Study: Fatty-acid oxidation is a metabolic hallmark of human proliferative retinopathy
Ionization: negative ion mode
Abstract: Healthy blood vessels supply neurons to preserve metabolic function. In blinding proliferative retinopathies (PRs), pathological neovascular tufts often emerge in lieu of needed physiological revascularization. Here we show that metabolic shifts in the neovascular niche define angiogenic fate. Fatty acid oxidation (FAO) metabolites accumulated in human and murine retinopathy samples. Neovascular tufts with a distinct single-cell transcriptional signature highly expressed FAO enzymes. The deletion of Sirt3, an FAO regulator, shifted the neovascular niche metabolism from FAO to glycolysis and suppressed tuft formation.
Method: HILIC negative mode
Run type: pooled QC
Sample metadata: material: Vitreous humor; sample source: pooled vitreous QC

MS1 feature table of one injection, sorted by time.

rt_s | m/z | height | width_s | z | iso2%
291 | 85.029 | 5.4e5 | 1 | - | -
291 | 443.016 | 3.0e5 | 7 | - | -
292 | 158.912 | 1.3e6 | 1 | - | -
292 | 160.912 | 1.1e6 | 8 | - | -
292 | 362.017 | 1.8e5 | 1 | - | -
292 | 609.331 | 1.5e5 | 3 | - | -
292 | 215.074 | 2.9e5 | 176 | - | -
292 | 191.039 | 2.2e5 | 5 | - | -
292 | 158.912 | 1.2e6 | 5 | - | -
292 | 85.029 | 5.0e5 | 3 | - | -
292 | 212.084 | 2.7e5 | 2 | - | -
293 | 154.947 | 1.2e6 | 1 | - | -
293 | 339.031 | 4.8e5 | 7 | - | -
293 | 250.108 | 2.4e5 | 3 | - | -
293 | 388.030 | 1.5e5 | 5 | - | -
293 | 174.013 | 1.3e5 | 4 | - | -
293 | 175.050 | 2.3e5 | 3 | - | -
294 | 123.012 | 1.8e5 | 1 | - | -
294 | 691.388 | 1.6e5 | 3 | - | -
294 | 132.012 | 1.4e5 | 2 | - | -
295 | 224.023 | 3.6e5 | 19 | - | -
295 | 223.004 | 1.3e5 | 4 | - | -
295 | 141.011 | 7.7e5 | 4 | - | -
295 | 267.018 | 1.7e5 | 1 | - | -
295 | 183.188 | 1.6e5 | 3 | - | -
295 | 494.302 | 6.4e5 | 16 | - | -
295 | 209.073 | 1.6e5 | 2 | - | -
295 | 212.085 | 3.2e5 | 6 | - | -
295 | 85.029 | 3.2e5 | 3 | - | -
295 | 469.030 | 2.9e5 | 10 | - | -
295 | 291.007 | 1.7e5 | 2 | - | -
295 | 494.320 | 1.6e5 | 7 | - | -
295 | 476.291 | 1.4e5 | 9 | - | -
296 | 257.070 | 3.2e5 | 9 | - | -
296 | 222.998 | 2.9e5 | 6 | - | -
296 | 299.063 | 2.3e5 | 12 | - | -
296 | 209.004 | 1.8e5 | 2 | - | -
296 | 141.012 | 9.0e5 | 3 | - | -
296 | 449.292 | 4.8e5 | 8 | 1 | -
296 | 293.789 | 1.8e5 | 4 | - | -
296 | 121.030 | 1.6e5 | 5 | - | -
296 | 108.996 | 1.4e6 | 13 | - | -
296 | 435.276 | 1.8e5 | 5 | - | -
296 | 492.286 | 1.7e5 | 9 | - | -
296 | 497.313 | 1.5e5 | 2 | - | -
297 | 257.046 | 5.2e5 | 12 | - | -
297 | 512.331 | 4.9e5 | 13 | - | -
297 | 468.286 | 4.8e5 | 17 | - | -
297 | 467.302 | 2.6e5 | 7 | 1 | -
297 | 175.060 | 1.9e5 | 2 | - | -
297 | 171.028 | 1.6e5 | 2 | - | -
297 | 214.079 | 1.9e5 | 6 | - | -
297 | 120.415 | 1.4e5 | 5 | - | -
297 | 208.073 | 1.3e6 | 19 | - | -
297 | 202.054 | 1.7e5 | 17 | - | -
297 | 414.255 | 1.7e5 | 4 | - | -
297 | 486.315 | 1.4e5 | 6 | - | -
297 | 303.006 | 1.3e5 | 3 | - | -
298 | 299.117 | 2.8e5 | 12 | - | -
298 | 364.239 | 2.8e5 | 9 | - | -
298 | 365.223 | 2.7e5 | 11 | - | -
298 | 169.018 | 2.6e5 | 18 | - | -
298 | 481.318 | 1.5e5 | 4 | - | -
298 | 272.089 | 1.4e5 | 9 | - | -
298 | 390.255 | 4.0e5 | 14 | - | -
298 | 212.086 | 3.7e5 | 21 | - | -
298 | 175.036 | 2.0e5 | 3 | - | -
298 | 451.308 | 1.5e5 | 3 | - | -
298 | 167.395 | 1.3e5 | 4 | - | -
298 | 108.996 | 1.4e6 | 2 | - | -
298 | 119.017 | 1.1e6 | 11 | - | -
298 | 76.970 | 9.5e5 | 18 | - | -
298 | 142.998 | 2.4e5 | 2 | - | -
298 | 116.037 | 1.9e5 | 7 | - | -
298 | 334.144 | 1.5e5 | 5 | - | -
298 | 175.036 | 2.5e5 | 2 | - | -
299 | 433.297 | 1.5e6 | 14 | - | -
299 | 192.070 | 3.7e5 | 12 | - | -
299 | 174.059 | 2.8e5 | 10 | - | -
299 | 211.010 | 2.5e5 | 12 | - | -
299 | 554.372 | 2.0e5 | 9 | 1 | -
299 | 476.339 | 1.9e5 | 7 | - | -
299 | 475.307 | 1.8e5 | 8 | 1 | -
299 | 495.304 | 1.6e5 | 4 | - | -
299 | 175.061 | 1.5e5 | 4 | - | -
299 | 406.250 | 1.3e5 | 9 | - | -
299 | 493.318 | 5.4e5 | 13 | - | -
299 | 155.947 | 2.3e5 | 5 | - | -
299 | 209.073 | 1.9e5 | 11 | - | -
299 | 432.265 | 1.6e5 | 4 | - | -
299 | 233.046 | 1.5e5 | 7 | - | -
299 | 195.058 | 1.3e5 | 5 | - | -
299 | 635.360 | 1.3e5 | 4 | - | -
299 | 383.120 | 1.6e5 | 9 | - | -
299 | 181.010 | 1.2e6 | 37 | - | -
299 | 194.053 | 5.0e5 | 18 | - | -
299 | 537.343 | 4.6e5 | 13 | 1 | -
299 | 434.300 | 4.4e5 | 8 | - | -
299 | 525.343 | 3.1e5 | 9 | - | -
299 | 463.307 | 2.5e5 | 8 | - | -
299 | 235.064 | 1.7e5 | 10 | - | -
299 | 235.112 | 1.5e5 | 9 | - | -
299 | 263.107 | 1.5e5 | 10 | - | -
299 | 541.338 | 1.3e5 | 2 | - | -
300 | 108.996 | 1.5e6 | 2 | - | -
300 | 253.075 | 5.4e5 | 15 | - | -
300 | 416.270 | 3.8e5 | 11 | 1 | -
300 | 291.102 | 1.9e5 | 12 | - | -
300 | 450.276 | 1.5e5 | 4 | - | -
300 | 461.292 | 1.3e5 | 4 | - | -
300 | 212.064 | 3.5e5 | 15 | - | -
300 | 201.989 | 1.4e5 | 11 | - | -
300 | 176.984 | 6.7e5 | 58 | - | -
300 | 220.065 | 2.9e5 | 15 | - | -
300 | 286.105 | 2.8e5 | 12 | - | -
300 | 122.022 | 2.5e5 | 30 | - | -
300 | 246.995 | 1.9e5 | 14 | - | -
301 | 200.989 | 1.1e6 | 18 | - | -
301 | 175.051 | 3.6e5 | 16 | - | -
301 | 255.233 | 3.2e5 | 167 | 1 | -
301 | 599.382 | 1.8e5 | 9 | - | -
301 | 141.029 | 1.6e5 | 4 | - | -
301 | 96.976 | 1.7e6 | 3 | - | -
301 | 119.017 | 1.2e6 | 4 | - | -
301 | 177.040 | 1.7e6 | 20 | - | -
301 | 209.066 | 7.0e5 | 21 | - | -
301 | 71.014 | 2.5e5 | 1 | - | -
301 | 179.056 | 2.3e5 | 18 | - | -
301 | 365.110 | 2.1e5 | 9 | - | -
301 | 103.040 | 2.1e5 | 23 | - | -
301 | 90.028 | 1.8e5 | 22 | - | -
301 | 519.333 | 1.6e5 | 2 | - | -
301 | 581.371 | 1.5e5 | 4 | - | -
302 | 208.069 | 6.5e5 | 19 | - | -
302 | 225.080 | 3.9e5 | 16 | - | -
302 | 459.312 | 2.7e5 | 12 | - | -
302 | 267.036 | 2.5e5 | 16 | - | -
302 | 328.985 | 1.7e5 | 11 | - | -
302 | 249.976 | 1.4e5 | 3 | - | -
303 | 76.970 | 1.2e6 | 2 | - | -
303 | 212.067 | 3.4e5 | 2 | - | -
303 | 286.046 | 1.3e5 | 5 | - | -
303 | 108.996 | 1.6e6 | 5 | - | -
303 | 168.963 | 9.2e5 | 22 | - | -
303 | 135.030 | 6.3e5 | 3 | - | -
303 | 117.001 | 3.6e5 | 19 | - | -
303 | 71.014 | 3.4e5 | 2 | - | -
303 | 205.054 | 3.0e5 | 14 | - | -
303 | 351.094 | 2.8e5 | 14 | 1 | -
303 | 157.033 | 2.3e5 | 8 | - | -
303 | 83.036 | 1.6e5 | 13 | - | -
303 | 539.323 | 1.6e5 | 6 | - | -
303 | 285.047 | 1.5e6 | 33 | - | -
303 | 187.973 | 7.4e5 | 20 | 1 | -
303 | 211.065 | 7.0e5 | 19 | - | -
303 | 196.994 | 6.6e5 | 20 | - | -
303 | 115.040 | 4.4e5 | 32 | - | -
303 | 129.019 | 4.0e5 | 4 | - | -
303 | 301.096 | 2.6e5 | 13 | - | -
303 | 267.091 | 2.1e5 | 13 | - | -
303 | 116.027 | 1.4e5 | 13 | - | -
303 | 246.981 | 3.3e5 | 31 | - | -
303 | 202.986 | 1.3e5 | 3 | - | -
304 | 76.970 | 1.2e6 | 1 | - | -
304 | 119.017 | 9.8e5 | 1 | - | -
304 | 142.023 | 1.6e5 | 4 | - | -
305 | 141.011 | 6.3e5 | 6 | - | -
305 | 129.019 | 4.0e5 | 1 | - | -
305 | 71.014 | 3.3e5 | 6 | - | -
305 | 194.979 | 1.8e5 | 6 | - | -
305 | 212.060 | 1.4e5 | 5 | - | -
305 | 127.001 | 1.6e6 | 3 | - | -
305 | 174.041 | 2.5e5 | 13 | - | -
305 | 119.035 | 2.2e5 | 43 | - | -
305 | 161.046 | 1.3e5 | 4 | - | -
305 | 155.947 | 3.9e5 | 92 | - | -
305 | 254.020 | 1.3e5 | 3 | - | -
305 | 271.031 | 1.3e5 | 4 | - | -
306 | 76.970 | 1.1e6 | 3 | - | -
306 | 212.065 | 3.4e5 | 13 | - | -
306 | 175.037 | 2.7e5 | 4 | - | -
306 | 90.986 | 2.7e5 | 15 | - | -
306 | 215.033 | 1.3e5 | 11 | - | -
307 | 119.017 | 8.9e5 | 1 | - | -
307 | 129.019 | 4.4e5 | 2 | - | -
307 | 108.996 | 1.5e6 | 4 | - | -
307 | 113.022 | 1.5e6 | 3 | - | -
307 | 173.958 | 1.5e6 | 16 | - | -
307 | 76.970 | 1.2e6 | 1 | - | -
307 | 154.999 | 2.4e5 | 9 | - | -
308 | 299.081 | 2.6e5 | 32 | - | -
308 | 204.971 | 1.9e5 | 9 | - | -
308 | 246.940 | 3.3e5 | 95 | - | -
308 | 142.023 | 1.3e5 | 4 | - | -
309 | 119.017 | 8.5e5 | 5 | - | -
309 | 129.056 | 6.3e5 | 36 | - | -
309 | 174.013 | 5.9e5 | 37 | - | -
309 | 129.019 | 4.5e5 | 2 | - | -
309 | 165.040 | 1.6e5 | 8 | - | -
309 | 76.970 | 1.1e6 | 2 | - | -
